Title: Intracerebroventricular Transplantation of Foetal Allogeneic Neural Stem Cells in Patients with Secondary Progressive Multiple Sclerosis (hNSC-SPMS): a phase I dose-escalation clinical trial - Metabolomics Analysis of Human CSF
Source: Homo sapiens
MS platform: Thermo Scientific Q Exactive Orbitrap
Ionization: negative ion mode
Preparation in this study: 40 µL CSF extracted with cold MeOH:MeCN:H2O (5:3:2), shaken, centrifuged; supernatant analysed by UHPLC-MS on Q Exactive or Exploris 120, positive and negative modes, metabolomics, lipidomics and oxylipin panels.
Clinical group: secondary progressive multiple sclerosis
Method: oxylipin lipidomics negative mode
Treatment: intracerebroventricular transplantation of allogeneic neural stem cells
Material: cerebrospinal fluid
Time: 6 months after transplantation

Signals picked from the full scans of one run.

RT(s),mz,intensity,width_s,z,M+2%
208,178.9482,2.2e4,7,-,-
208,121.0282,1.1e5,34,-,-
208,106.0397,7.4e4,39,-,-
208,299.1862,3.5e4,3,-,-
208,285.1264,3.1e4,4,-,-
208,267.0723,2.9e4,19,-,-
208,148.9791,2.8e4,20,-,-
208,152.0706,2.1e4,19,-,-
208,159.8929,7.0e4,24,-,-
208,130.9825,3.1e4,26,-,-
208,118.9315,2.6e4,13,-,-
208,647.1293,2.4e4,5,-,-
208,365.9217,2.1e4,7,-,-
209,582.1414,1.3e5,136,1,-
209,346.0542,1.1e5,3,-,-
209,499.0900,1.1e5,25,-,-
209,494.1100,8.6e4,2,-,-
209,498.0934,6.7e4,25,-,-
209,145.0859,5.0e4,31,-,-
209,551.1477,4.2e4,24,1,-
209,216.8535,3.6e4,8,-,-
209,153.0659,3.3e4,9,-,-
209,291.1016,2.1e4,2,-,-
209,511.1164,4.3e4,20,-,-
209,125.0708,4.3e4,25,-,-
209,147.0553,2.5e4,8,-,-
209,209.0935,2.4e4,4,-,-
209,147.9202,5.9e4,18,-,-
209,201.1128,3.9e4,35,-,-
210,571.1115,5.7e4,18,-,-
210,158.8921,5.0e4,24,-,-
210,185.0423,2.7e4,10,-,-
210,358.0140,2.3e4,6,-,-
210,745.1392,2.3e4,11,-,-
210,257.1395,2.2e4,8,-,-
210,318.0370,2.2e4,19,-,-
210,286.9695,2.0e4,8,-,-
210,146.9223,7.0e4,3,-,-
210,215.0535,4.3e4,8,-,-
210,156.9981,2.3e4,10,-,-
210,168.0658,2.0e4,2,-,-
211,270.2076,2.4e5,2,1,-
211,374.0448,6.4e4,3,-,-
211,283.1919,4.7e4,7,-,-
211,375.0417,3.8e4,3,-,-
211,247.1698,3.8e4,2,-,-
211,146.9376,3.6e4,19,-,-
211,338.1951,2.7e4,2,-,-
211,255.1218,2.2e4,3,-,-
211,239.9032,2.7e4,10,-,-
211,289.9369,1.2e5,20,-,-
211,178.9769,6.4e4,15,-,-
211,199.9405,3.9e4,19,-,-
211,445.2961,3.0e4,2,-,-
211,245.9467,2.5e4,19,-,-
211,164.9561,2.5e4,18,-,-
211,226.9970,2.3e4,7,-,-
211,207.9309,2.1e4,13,-,-
211,193.0977,2.0e4,31,-,-
212,118.9256,5.9e4,7,-,-
212,190.9277,3.2e4,7,-,-
212,443.2806,2.1e4,1,-,-
212,112.9979,2.0e4,32,-,-
212,160.8918,7.1e4,24,-,-
212,235.9258,4.4e4,13,-,-
212,206.9724,2.7e4,9,-,-
212,191.9464,2.4e4,17,-,-
212,249.9781,1.6e5,16,-,-
212,173.0811,5.4e4,35,-,-
212,227.1284,4.8e4,20,-,-
212,231.9316,3.0e4,21,-,-
212,160.9977,2.3e4,27,-,-
213,149.9358,6.4e4,20,-,-
213,193.9259,4.9e4,20,-,-
213,255.1603,3.9e4,5,-,-
213,136.8934,3.2e4,15,-,-
213,327.2175,2.5e4,7,-,-
213,209.1176,2.3e4,6,-,-
213,253.9550,2.1e4,14,-,-
213,146.9223,7.0e4,19,-,-
213,191.1072,5.0e4,4,-,-
213,376.0245,3.5e4,4,-,-
213,222.9364,3.0e4,9,-,-
213,145.9297,2.5e4,15,-,-
213,315.1810,2.1e4,10,-,-
213,227.0918,2.0e4,26,-,-
213,180.9725,7.3e4,20,-,-
213,329.1970,4.4e4,2,-,-
214,431.2647,2.7e4,2,-,-
214,161.9612,2.0e4,21,-,-
214,303.9887,8.9e4,20,-,-
214,459.2028,6.4e4,3,1,-
214,103.9189,2.6e4,13,-,-
214,169.0861,2.3e4,40,-,-
214,243.1239,2.0e4,27,-,-
214,211.1333,6.3e4,6,-,-
214,309.1707,3.5e4,3,-,-
215,351.0345,1.7e5,4,1,47
215,515.1218,1.2e5,3,1,-
215,505.0931,3.0e4,2,-,-
215,583.1098,2.1e4,2,-,-
215,292.9951,3.8e4,3,-,-
215,204.9399,2.7e4,23,-,-
215,267.1605,2.1e4,12,-,-
216,361.0636,5.1e4,4,-,-
216,127.0387,2.9e4,10,-,-
216,223.6766,2.4e4,3,-,-
216,224.6542,2.1e4,2,-,-
216,273.0658,1.4e5,3,-,-
216,315.0581,1.1e5,4,-,-
216,245.0326,6.1e4,2,-,-
216,238.6711,6.0e4,6,-,-
216,257.0883,5.3e4,2,-,-
216,292.0361,5.0e4,3,-,-
216,316.0573,3.0e4,3,-,-
216,388.0466,2.8e4,2,-,-
216,405.0896,2.7e4,4,-,-
216,255.1217,2.6e4,3,-,-
216,208.9760,2.3e4,3,-,-
216,211.0947,2.1e5,2,-,-
216,291.0387,7.7e4,3,-,-
216,118.9255,4.9e4,3,-,-
216,293.0337,3.4e4,2,-,-
216,243.0177,3.3e4,3,-,-
216,209.1541,3.2e4,5,-,-
216,348.0877,3.1e4,2,-,-
216,341.0529,2.9e4,3,-,-
216,248.0460,2.3e4,2,-,-
217,221.0817,2.6e5,5,1,-
217,601.3233,1.9e5,2,1,-
217,623.3052,2.7e4,3,-,-
217,289.0690,2.6e4,5,-,-
217,325.2496,5.6e4,3,1,-
217,419.0511,3.9e4,4,-,-
218,445.2962,2.7e5,3,1,-
218,513.2836,3.4e4,2,-,-
218,171.0191,3.1e4,29,-,-
218,427.0323,2.2e4,3,-,-
218,118.9255,4.4e4,2,-,-
218,137.0345,2.1e4,28,-,-
218,222.6837,1.1e5,5,-,-
218,238.6769,5.7e4,3,-,-
219,151.0053,1.0e5,3,-,-
219,150.9878,4.1e4,3,-,-
219,449.1503,2.3e4,2,-,-
219,150.0081,1.7e5,4,-,-
219,167.0193,1.6e5,3,-,-
219,209.0667,1.0e5,4,-,-
219,286.0641,7.2e4,2,-,-
219,287.0620,6.0e4,2,-,-
219,225.1128,5.7e4,3,-,-
219,150.0118,4.8e4,3,-,-
219,249.1532,4.4e4,11,-,-
219,185.0811,3.2e4,31,-,-
219,430.0062,2.2e4,5,-,-
219,251.1288,2.1e4,2,-,-
220,195.1384,2.7e5,3,1,-
220,239.1285,1.6e5,3,1,-
220,583.2571,3.2e4,2,-,-
220,307.1167,2.7e4,2,-,-
220,401.2544,2.4e4,3,-,-
220,158.0813,2.3e4,24,-,-
220,199.1332,1.1e5,32,-,-
221,269.1312,4.4e4,5,1,-
221,309.1707,4.7e4,2,-,-
221,329.1970,3.6e4,3,-,-
221,451.0226,3.6e4,2,-,-
222,343.2125,4.4e4,3,-,-
222,222.6789,1.0e5,5,-,-
222,273.1709,4.6e4,6,-,-
223,501.2047,4.9e4,4,1,-
223,346.1776,3.1e4,1,-,-
223,207.1134,2.1e4,30,-,-
223,329.2335,1.7e5,3,1,-
223,315.1370,8.0e4,2,-,-
223,242.1759,4.6e4,10,-,-
223,116.9196,4.4e4,44,-,-
223,469.3649,4.1e4,2,-,-
223,132.9222,3.0e4,37,-,-
224,558.1194,1.1e5,2,1,-
224,227.1650,9.8e4,13,1,-
224,301.0058,8.0e4,4,1,-
224,259.0131,7.0e4,2,-,-
224,283.2645,3.9e4,58,-,-
224,323.2206,3.7e4,3,-,-
224,669.4385,2.6e4,2,-,-
224,626.1073,2.4e4,3,-,-
224,327.1638,2.1e4,6,-,-
224,315.0214,2.0e4,3,-,-
224,301.0232,2.9e5,2,-,-
224,375.0246,2.4e5,3,1,16
224,367.0293,1.6e5,2,1,49
224,315.0580,1.5e5,3,-,-
224,282.9949,1.2e5,3,-,-
224,241.0024,8.5e4,2,-,-
224,345.2283,7.3e4,2,-,-
224,503.2288,7.0e4,2,1,-
224,421.0847,6.7e4,1,-,-
224,243.0179,6.2e4,2,-,-
224,359.0105,4.6e4,2,-,-
224,302.0226,4.3e4,2,-,-
224,573.3649,4.1e4,3,1,-
224,208.9757,4.1e4,2,-,-
224,225.3597,2.9e4,2,-,-
224,284.9742,2.7e4,2,-,-
224,585.3277,2.3e4,3,-,-
224,281.1432,2.1e4,3,-,-
224,357.0140,2.3e5,3,-,-
224,283.1105,1.8e5,2,1,-
224,351.0346,1.3e5,4,1,39
224,405.0895,4.6e4,2,-,-
224,361.0634,3.5e4,2,-,-
224,311.0629,3.2e4,3,-,-
224,220.1465,2.9e4,2,-,-
224,316.0572,2.4e4,2,-,-
225,236.1051,1.6e5,2,1,-
225,221.1544,1.2e5,2,1,-
225,361.1635,7.0e4,2,-,-
225,309.0836,4.9e4,5,-,-
225,127.0386,2.7e4,8,-,-
225,431.2648,3.1e4,2,-,-
225,695.3003,3.3e4,2,-,-
225,431.2294,2.8e4,9,-,-
225,423.1927,2.2e4,47,-,-
226,705.3287,2.8e5,2,1,11
226,237.0437,6.1e4,5,-,-
226,253.0751,4.2e4,3,-,-
226,257.1758,2.8e5,2,1,-
226,445.2961,1.2e5,3,1,-
226,467.2650,1.1e5,2,1,-
226,279.1580,4.7e4,2,-,-
226,253.1442,2.1e4,10,-,-
227,315.1812,3.9e4,3,-,-
227,393.2283,3.5e4,2,-,-
227,438.2131,2.1e4,2,-,-
227,187.1333,9.5e4,4,1,-
228,343.2127,2.2e5,2,1,-
228,237.1165,9.9e4,2,-,-
228,495.2603,6.2e4,2,1,-
228,365.1945,3.7e4,2,-,-
228,341.2335,2.8e4,5,-,-
229,411.1582,4.8e4,55,-,-
229,391.2858,2.4e4,2,-,-
229,285.1344,1.6e5,2,1,-
229,327.1638,4.8e4,3,-,-
229,211.0607,3.9e4,2,-,-
229,431.2649,3.3e4,2,-,-
229,353.1222,2.4e4,2,-,-
229,223.3754,6.8e4,5,-,-
229,411.2388,3.4e4,3,-,-
229,449.3272,2.4e4,2,-,-
230,375.0246,2.8e5,3,1,18
230,358.0137,6.1e4,2,-,-
230,394.2963,3.7e4,2,-,-
230,411.0014,3.6e4,2,-,-
230,127.0386,2.1e4,9,-,-
230,761.3552,2.5e4,5,-,-
231,243.1965,9.9e4,3,-,-
231,425.0534,7.8e4,2,1,49
231,449.0435,5.9e4,2,1,-
231,365.0344,4.1e4,2,-,-
231,223.3778,3.8e4,3,-,-
231,291.0162,2.2e4,3,-,-
231,449.2757,2.1e4,3,-,-
231,431.0327,2.3e5,2,1,29
231,168.0188,1.9e5,2,1,-
231,209.0666,1.7e5,3,-,-
231,150.9878,1.3e5,3,-,-
231,275.0365,7.8e4,3,-,-
231,211.0459,4.9e4,3,-,-
231,381.9503,4.4e4,3,-,-
231,353.0407,4.0e4,2,-,-
231,277.0335,3.4e4,2,-,-
231,256.2361,2.5e4,56,-,-
231,195.0144,1.9e5,2,-,-
231,483.9983,1.5e5,3,1,10
231,137.0264,7.1e4,3,-,-
231,387.9884,6.3e4,2,-,-
231,384.9904,5.9e4,3,-,-
231,384.9500,5.8e4,2,-,-
231,285.5684,5.3e4,2,-,-
231,323.1843,4.5e4,3,-,-
231,382.9492,4.2e4,3,-,-
231,329.0916,4.2e4,3,-,-
231,378.9513,3.7e4,2,-,-
231,239.4456,3.6e4,7,-,-
231,284.5675,3.3e4,2,-,-
231,624.0493,2.9e4,2,-,-
231,383.9502,2.7e4,2,-,-
231,495.2997,2.7e4,3,-,-
231,380.9492,2.7e4,2,-,-
231,238.6773,2.6e4,5,-,-
231,213.0252,2.1e4,3,-,-
232,316.0570,3.0e5,2,-,-
232,317.0543,1.9e5,2,1,-
232,467.2798,7.9e4,1,-,-
232,433.0120,3.5e4,10,1,-
232,405.0897,2.2e4,3,-,-
232,351.0346,8.4e4,2,1,37
232,267.1240,6.0e4,2,-,-
232,238.6725,3.1e4,10,-,-
232,243.0178,2.6e4,4,-,-
232,253.1810,2.1e4,7,-,-
232,327.2178,3.4e4,10,-,-
232,501.0519,3.0e4,6,-,-
233,377.2578,1.5e5,2,1,26
233,241.1444,9.1e4,5,1,-
233,343.2967,8.1e4,2,-,-
233,431.3128,4.9e4,2,-,-
233,455.2746,3.8e4,2,-,-
233,293.1432,2.7e4,2,-,-
233,585.2858,2.4e4,5,-,-
233,501.2644,2.0e4,2,-,-
233,197.1540,4.0e4,6,-,-
234,386.2915,3.9e4,2,-,-
234,411.0011,3.0e4,3,-,-
234,357.0141,2.9e5,3,1,16
234,431.1841,2.8e5,2,1,-
234,211.0606,8.7e4,2,-,-
234,285.1344,7.6e4,3,-,-
234,311.0630,5.0e4,3,-,-
234,421.1567,3.3e4,2,-,-
234,359.2440,2.6e4,2,-,-
234,418.3178,4.4e4,1,-,-
234,225.1494,2.8e4,11,-,-
234,347.0113,2.1e4,4,-,-
235,302.0049,2.2e5,2,-,-
235,303.0025,1.5e5,2,1,-
235,427.0326,1.2e5,2,1,47
235,368.9932,9.2e4,2,-,-
235,437.0615,8.8e4,2,1,108
235,228.9658,7.5e4,2,-,-
235,481.0876,4.3e4,2,-,-
235,343.0529,3.0e4,5,-,-
235,419.0509,2.9e4,6,-,-
235,444.9958,2.4e4,2,-,-
235,150.9878,1.4e5,3,-,-
235,375.0596,9.1e4,2,-,-
235,151.0053,8.5e4,3,-,-
235,235.0073,4.4e4,2,-,-
235,249.1491,3.9e4,2,-,-
235,150.0118,3.7e4,6,-,-
235,429.0473,3.6e4,2,-,-
235,224.0321,9.3e4,4,-,-
235,295.1374,4.9e4,9,-,-
235,479.1084,4.7e4,2,1,-
235,417.0719,2.6e4,3,-,-
236,447.0644,1.6e5,6,1,23
236,283.1553,9.8e4,2,-,-
236,435.0823,5.5e4,3,1,-
236,431.0328,2.6e5,3,1,22
236,282.9949,1.2e5,3,-,-
236,302.0223,9.6e4,2,-,-
236,335.0034,7.2e4,2,1,63
236,229.1441,6.5e4,4,-,-
236,303.0204,3.2e4,2,-,-
236,152.0706,2.1e4,8,-,-
237,527.0206,2.0e5,2,1,35
237,271.1916,1.4e5,2,1,-
237,436.9699,5.8e4,3,1,-
237,357.2286,3.1e4,2,-,-
237,562.9973,2.7e4,2,-,-
237,573.0261,2.3e4,2,-,-
237,341.1794,2.2e4,5,-,-
237,450.0437,2.2e4,4,-,-
237,266.1036,9.2e4,2,-,-
237,391.2705,5.9e4,6,1,-
237,507.2235,2.3e5,2,1,-
237,358.9934,4.1e4,7,-,-
237,529.2056,4.0e4,2,-,-
238,320.1902,2.0e5,2,1,-
238,269.2123,1.7e5,31,1,-
238,291.0160,1.4e5,2,-,-
238,233.0280,1.1e5,2,-,-
238,307.1905,5.3e4,4,-,-
238,281.1434,3.8e4,2,-,-
238,292.0153,2.4e4,2,-,-
239,421.0301,7.2e4,3,1,22
239,411.0011,2.5e4,2,-,-
239,285.2073,2.6e5,3,1,-
239,388.3435,2.9e4,2,-,-
239,317.1065,2.3e4,4,-,-
240,284.9744,4.4e4,3,-,-
241,407.2653,6.2e4,3,-,-
241,501.0514,4.4e4,2,-,-
241,687.3177,1.1e5,4,1,-
241,345.0683,8.6e4,2,-,-
241,447.3117,6.8e4,2,-,-
241,226.0065,6.1e4,2,-,-
241,257.2124,4.5e4,6,-,-
241,251.1323,4.5e4,2,-,-
241,493.0694,3.2e4,4,-,-
241,239.0230,1.5e5,2,-,-
241,367.0140,5.4e4,3,-,-
241,277.1443,4.2e4,4,-,-
241,433.0120,3.7e4,3,-,-
241,341.1788,3.5e4,3,-,-
241,335.1170,2.6e4,5,-,-
241,157.1223,2.3e4,4,-,-
242,301.0408,3.0e5,2,1,-
